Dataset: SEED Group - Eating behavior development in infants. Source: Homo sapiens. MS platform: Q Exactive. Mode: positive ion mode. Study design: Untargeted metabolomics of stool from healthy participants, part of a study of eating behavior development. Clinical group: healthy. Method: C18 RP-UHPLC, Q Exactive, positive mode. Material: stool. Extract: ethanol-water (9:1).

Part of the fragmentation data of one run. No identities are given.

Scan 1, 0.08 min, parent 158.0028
55.9348 [7]
78.9971 [9]
97.0075 [42]
106.9918 [47]
125.0024 [100]
128.9506 [8]
135.9452 [4]
146.9612 [5]
153.9558 [3]

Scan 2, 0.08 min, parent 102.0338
55.0547 [3]
56.9652 [100]
57.0339 [2]
60.0448 [4]
60.9580 [2]
70.0128 [9]
78.9972 [4]
79.0180 [59]
83.0492 [2]
84.9597 [24]
85.0284 [3]
88.0231 [25]
97.0075 [25]

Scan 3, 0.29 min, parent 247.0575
104.1069 [100]
174.0385 [5]
178.0240 [5]
247.0579 [20]

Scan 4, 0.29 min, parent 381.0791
104.1069 [7]
112.8956 [7]
156.0420 [13]
160.0346 [8]
162.0501 [18]
176.0079 [6]
176.0656 [17]
178.0240 [43]
225.0130 [6]
229.9799 [19]
245.9540 [16]
297.0910 [31]
313.0649 [100]
381.0785 [68]

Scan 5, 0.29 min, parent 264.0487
104.1069 [89]
105.1103 [8]
112.8957 [100]
122.9244 [6]
146.1177 [3]
195.9775 [2]
195.9965 [4]
200.1273 [3]
246.1340 [3]
264.0502 [39]

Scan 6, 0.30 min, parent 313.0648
104.1070 [5]
134.0187 [1]
160.0345 [4]
162.0503 [3]
174.0502 [1]
176.0085 [3]
176.0657 [29]
176.9924 [4]
177.0692 [4]
178.0240 [27]
182.0577 [1]
229.9801 [2]
245.9539 [7]
313.0651 [100]

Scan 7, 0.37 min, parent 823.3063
86.0964 [3]
132.1021 [2]
152.0568 [20]
203.1388 [6]
226.0936 [11]
248.0756 [8]
423.1476 [100]
424.1523 [2]

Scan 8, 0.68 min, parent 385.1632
89.0597 [2]
174.0441 [4]
196.0944 [4]
206.1173 [6]
212.0592 [18]
230.0699 [100]
231.0731 [4]
248.0803 [20]
301.1537 [3]
305.1565 [3]
367.1528 [4]
385.1638 [26]

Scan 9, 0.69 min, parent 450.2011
86.0964 [3]
163.0276 [9]
189.0434 [7]
196.0948 [4]
203.1020 [3]
207.0540 [15]
230.0694 [5]
231.0958 [3]
233.0695 [25]
251.0795 [14]
276.1312 [16]
277.0945 [100]
278.0981 [6]
450.1997 [11]

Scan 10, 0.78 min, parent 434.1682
70.0654 [4]
72.0810 [4]
84.0808 [4]
86.0964 [7]
89.0597 [4]
178.0388 [10]
188.0706 [12]
230.0699 [5]
232.0852 [9]
242.0693 [6]
272.0799 [29]
290.0905 [100]
291.0930 [5]
308.1013 [6]

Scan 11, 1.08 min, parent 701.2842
53.9515 [2]
61.0111 [2]
85.0285 [4]
85.9303 [2]
94.8938 [3]
94.9865 [3]
273.0826 [3]
301.1252 [17]
423.1507 [11]
481.1853 [4]
701.2842 [100]

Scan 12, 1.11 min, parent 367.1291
120.0807 [2]
163.0277 [7]
189.0433 [7]
207.0539 [14]
233.0694 [22]
251.0797 [10]
259.0847 [2]
277.0953 [26]
321.1216 [100]
322.1255 [6]

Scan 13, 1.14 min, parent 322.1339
107.0490 [3]
159.0278 [100]
160.0321 [10]
163.0275 [3]
164.0706 [5]
182.0813 [3]
206.1176 [21]
207.0539 [3]
233.0694 [4]
277.0952 [4]
303.1408 [10]
304.1457 [2]
322.1328 [15]

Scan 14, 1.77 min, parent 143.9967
56.9652 [5]
71.0493 [4]
84.9597 [100]
98.0964 [3]
99.0439 [13]
102.9701 [23]
120.0236 [2]
120.9807 [10]
122.0191 [3]
127.0388 [3]

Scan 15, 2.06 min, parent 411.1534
163.0277 [7]
189.0432 [7]
207.0539 [14]
233.0695 [23]
251.0800 [11]
259.0847 [4]
277.0953 [18]
303.1114 [2]
321.1219 [16]
365.1484 [100]
366.1517 [6]

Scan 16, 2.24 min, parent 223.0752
56.9652 [11]
84.0809 [4]
86.0964 [6]
89.0598 [3]
159.0329 [14]
176.9811 [8]
177.0224 [15]
177.0434 [100]
182.0816 [3]
195.0333 [10]
195.0540 [37]
199.9965 [7]
200.0593 [5]
206.1171 [6]

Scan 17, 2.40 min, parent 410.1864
145.0173 [4]
163.0278 [16]
189.0434 [12]
205.0909 [11]
207.0543 [24]
233.0697 [37]
234.0733 [6]
251.0800 [19]
259.0851 [6]
277.0953 [21]
278.0988 [4]
321.1218 [9]
365.1484 [11]
410.1853 [100]

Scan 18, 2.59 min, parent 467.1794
145.0169 [3]
163.0276 [11]
177.0433 [3]
189.0433 [8]
207.0539 [15]
221.0695 [3]
233.0695 [20]
251.0798 [9]
259.0850 [3]
277.0952 [9]
321.1214 [5]
365.1483 [12]
409.1739 [4]
467.1799 [100]

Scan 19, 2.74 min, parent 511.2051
119.0015 [3]
145.0173 [4]
163.0277 [11]
177.0432 [3]
189.0433 [9]
207.0541 [16]
221.0695 [4]
233.0696 [20]
247.0851 [3]
251.0800 [9]
277.0953 [10]
321.1218 [3]
409.1744 [9]
511.2064 [100]

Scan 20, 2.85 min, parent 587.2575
163.0277 [21]
189.0433 [19]
207.0539 [38]
233.0695 [65]
251.0799 [29]
259.0850 [6]
277.0953 [51]
303.1107 [10]
321.1217 [15]
347.1377 [8]
365.1482 [6]
497.2267 [9]
541.2529 [100]
542.2558 [11]

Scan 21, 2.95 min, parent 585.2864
89.0595 [1]
163.0280 [1]
189.0434 [1]
193.0650 [4]
207.0562 [2]
233.0703 [4]
251.0800 [2]
277.0957 [3]
293.1424 [4]
321.1214 [2]
485.3016 [2]
526.2905 [4]
527.2944 [1]
585.2887 [100]

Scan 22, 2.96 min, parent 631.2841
163.0277 [37]
189.0432 [28]
207.0539 [60]
233.0695 [100]
251.0799 [48]
259.0850 [11]
277.0952 [75]
303.1107 [13]
321.1215 [27]
347.1371 [11]
365.1484 [14]
541.2531 [10]
585.2794 [100]
586.2834 [10]

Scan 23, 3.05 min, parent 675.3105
163.0276 [41]
189.0432 [26]
207.0539 [60]
233.0694 [85]
251.0798 [46]
259.0847 [10]
277.0952 [63]
303.1103 [10]
321.1213 [23]
365.1478 [12]
409.1732 [8]
585.2770 [7]
629.3056 [100]
630.3102 [10]

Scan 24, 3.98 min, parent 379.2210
86.0965 [2]
106.0626 [3]
124.0733 [9]
136.0756 [7]
152.0682 [6]
169.0947 [100]
170.0981 [2]
334.1985 [23]
379.2175 [59]

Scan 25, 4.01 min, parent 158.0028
56.9652 [3]
69.0702 [2]
78.9971 [7]
97.0076 [42]
97.0647 [3]
106.9919 [41]
112.1120 [3]
125.0024 [100]

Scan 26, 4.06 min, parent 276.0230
202.0774 [8]
203.0843 [8]
204.0886 [2]
234.9515 [4]
238.0542 [75]
239.0582 [26]
240.0510 [100]
241.0544 [27]
276.0230 [18]

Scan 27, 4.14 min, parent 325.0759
81.0700 [2]
86.0964 [3]
180.1016 [3]
202.0771 [4]
203.0836 [3]
238.0544 [47]
239.0586 [16]
240.0510 [61]
241.0545 [16]
275.0197 [100]
276.0231 [36]
277.0167 [17]
289.1787 [2]

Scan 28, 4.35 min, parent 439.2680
69.0702 [45]
81.0700 [98]
93.0698 [70]
95.0855 [85]
99.0804 [44]
107.0856 [64]
109.1011 [49]
119.0856 [54]
121.1012 [44]
127.0501 [100]
130.0650 [55]
133.1010 [52]
144.0444 [49]
145.1011 [45]

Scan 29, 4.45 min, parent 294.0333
95.0854 [3]
107.0491 [12]
117.0698 [4]
132.0571 [2]
145.0647 [33]
146.0681 [5]
160.9733 [100]
161.9766 [12]
162.9702 [10]
198.9887 [3]
294.0337 [8]

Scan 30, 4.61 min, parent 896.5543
195.1378 [6]
243.1377 [16]
271.1688 [5]
307.2411 [15]
321.2574 [5]
335.2364 [13]
339.2683 [15]
353.2474 [57]
357.2787 [100]
358.2822 [12]
371.2580 [25]
389.2684 [39]
392.3158 [9]
407.2790 [55]

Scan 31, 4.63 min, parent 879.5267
147.1167 [6]
213.1636 [8]
243.1377 [31]
245.1535 [7]
271.1689 [8]
307.2411 [29]
325.2521 [8]
335.2363 [22]
353.2474 [100]
354.2505 [10]
357.2787 [17]
371.2580 [49]
389.2685 [65]
407.2791 [45]

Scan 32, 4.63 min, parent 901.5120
81.0336 [3]
397.2712 [99]
398.2748 [12]
411.2510 [2]
427.2451 [4]
428.2497 [3]
429.2611 [100]
430.2642 [9]

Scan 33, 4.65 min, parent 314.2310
69.0701 [40]
81.0699 [32]
86.0964 [57]
93.0698 [31]
95.0854 [32]
104.1069 [100]
133.1010 [29]
147.1167 [41]
149.1323 [22]
175.1116 [20]
193.1221 [27]
278.2119 [26]
296.2213 [58]
314.2343 [52]

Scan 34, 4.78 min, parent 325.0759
107.0490 [17]
108.0523 [2]
131.0490 [2]
132.0570 [3]
145.0646 [33]
146.0680 [6]
160.9732 [100]
161.9765 [13]
162.9701 [12]
198.9886 [4]
275.0196 [2]
293.0302 [75]
294.0334 [29]
295.0269 [12]

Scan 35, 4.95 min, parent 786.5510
89.0596 [8]
158.9764 [11]
275.0386 [21]
277.0355 [10]
297.2209 [6]
337.2519 [6]
343.2279 [6]
355.2631 [100]
356.2667 [11]
361.2371 [19]
373.2736 [69]
374.2760 [6]
379.2957 [6]
426.3211 [15]

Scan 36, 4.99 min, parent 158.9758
78.9971 [5]
97.0075 [18]
106.9918 [20]
112.1119 [1]
122.9995 [6]
124.0078 [1]
125.0024 [39]
158.9762 [100]

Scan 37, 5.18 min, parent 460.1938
70.0653 [2]
337.1114 [3]
373.1353 [17]
391.1461 [100]
392.1491 [8]
396.1512 [6]
409.1565 [10]
414.1619 [19]

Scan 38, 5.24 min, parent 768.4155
89.0597 [7]
275.0378 [6]
277.0355 [7]
320.9890 [8]
411.2199 [15]
429.2309 [45]
447.2414 [77]
448.2448 [8]
465.2523 [44]
466.2570 [5]
469.2923 [100]
470.2965 [47]
727.3896 [17]
745.4012 [14]

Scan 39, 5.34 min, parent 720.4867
145.1011 [9]
159.1166 [5]
199.1482 [4]
213.1637 [4]
309.2566 [20]
319.2414 [8]
337.2520 [34]
355.2630 [92]
356.2663 [8]
373.2736 [100]
374.2768 [10]
391.2842 [60]
392.2879 [5]
405.1611 [4]

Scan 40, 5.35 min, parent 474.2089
84.0789 [4]
173.1323 [3]
351.1269 [4]
369.1388 [3]
387.1509 [25]
405.1617 [100]
406.1647 [8]
410.1670 [5]
423.1721 [11]
428.1775 [15]

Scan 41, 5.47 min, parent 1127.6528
107.0857 [2]
149.1325 [5]
389.2676 [3]
409.2047 [3]
411.2503 [31]
427.2151 [39]
428.2183 [3]
445.2258 [100]
446.2306 [6]
463.2387 [3]
583.3032 [5]
739.3927 [10]
757.3989 [2]

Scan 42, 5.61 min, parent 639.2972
81.0700 [72]
89.0597 [62]
95.0855 [88]
107.0854 [54]
135.1166 [58]
145.1010 [65]
191.1791 [62]
199.1479 [100]
209.1898 [66]
227.2007 [62]
357.2787 [54]
358.2825 [90]
579.2758 [53]
639.2945 [99]

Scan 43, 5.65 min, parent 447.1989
81.0700 [3]
95.0854 [3]
249.1846 [2]
306.2782 [25]
365.1430 [6]
383.1552 [5]
392.1603 [5]
401.1666 [53]
401.6689 [5]
402.1697 [4]
419.1771 [100]
420.1803 [10]
437.1876 [12]
442.1918 [4]

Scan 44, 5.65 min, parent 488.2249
162.1096 [2]
231.1742 [3]
365.1431 [5]
383.1548 [4]
401.1666 [33]
402.1696 [3]
419.1772 [100]
420.1803 [8]
424.1822 [4]
437.1876 [10]
442.1929 [11]

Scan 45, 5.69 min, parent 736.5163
135.1166 [5]
149.1324 [4]
161.1323 [4]
175.1480 [4]
195.1377 [5]
215.1793 [7]
221.1537 [5]
243.2104 [4]
247.1689 [4]
321.2574 [4]
339.2681 [13]
357.2787 [100]
358.2820 [11]
375.2892 [5]

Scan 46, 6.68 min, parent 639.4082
67.0546 [11]
81.0700 [17]
89.0597 [37]
93.0699 [16]
95.0855 [19]
107.0855 [12]
119.0856 [14]
121.1012 [12]
133.0859 [17]
399.2503 [12]
459.2714 [16]
519.2923 [12]
579.3140 [15]
639.4152 [100]

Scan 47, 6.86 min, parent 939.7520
89.0598 [2]
321.2097 [37]
339.2208 [100]
340.2238 [6]
357.2314 [80]
358.2348 [5]
375.2419 [6]
380.2468 [3]
639.4873 [30]
640.4904 [4]

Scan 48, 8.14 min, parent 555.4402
67.0546 [42]
69.0702 [32]
81.0700 [67]
93.0700 [37]
95.0855 [76]
107.0855 [28]
109.1013 [41]
119.0856 [33]
121.1012 [39]
131.0855 [37]
133.1011 [27]
145.1012 [37]
159.1170 [36]
555.4453 [100]

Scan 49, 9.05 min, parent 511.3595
302.8772 [3]
349.9348 [3]
511.3596 [100]

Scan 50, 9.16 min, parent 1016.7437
57.0703 [2]
71.0857 [2]
81.0699 [2]
89.0597 [4]
95.0856 [3]
199.1691 [24]
227.2005 [100]
228.2040 [5]
255.2314 [20]
283.2621 [2]

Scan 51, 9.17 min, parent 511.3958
50.9944 [5]
99.9156 [4]
128.9691 [5]
511.3887 [100]

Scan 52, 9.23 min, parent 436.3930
98.9841 [18]
189.1506 [1]
221.2433 [1]
273.0900 [1]
436.3937 [100]

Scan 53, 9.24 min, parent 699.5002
59.0495 [4]
81.0701 [4]
83.0856 [3]
93.0695 [3]
109.1009 [3]
252.2689 [14]
253.2719 [3]
264.2682 [100]
265.2710 [31]
311.2914 [3]
323.2544 [3]
324.2599 [8]
518.4938 [3]
519.4939 [8]

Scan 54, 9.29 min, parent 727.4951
50.9865 [4]
59.0496 [7]
76.9046 [4]
107.8506 [4]
126.8473 [4]
218.9591 [4]
237.1290 [4]
305.7412 [4]
319.1365 [39]
416.9116 [5]
443.2957 [6]
473.2661 [6]
501.3029 [100]
727.4952 [56]

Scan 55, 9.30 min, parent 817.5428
59.0495 [27]
75.0744 [4]
117.0906 [8]
185.0806 [4]
436.6771 [6]
457.1520 [5]
485.3013 [19]
486.3027 [6]
817.5412 [100]

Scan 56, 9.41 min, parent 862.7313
75.8852 [3]
89.0597 [3]
93.9201 [3]
232.7468 [3]
283.2619 [15]
297.2782 [82]
301.3068 [3]
311.2938 [100]
312.2962 [4]
325.3114 [5]
451.5302 [3]
482.6565 [3]
602.8261 [3]
766.5994 [3]
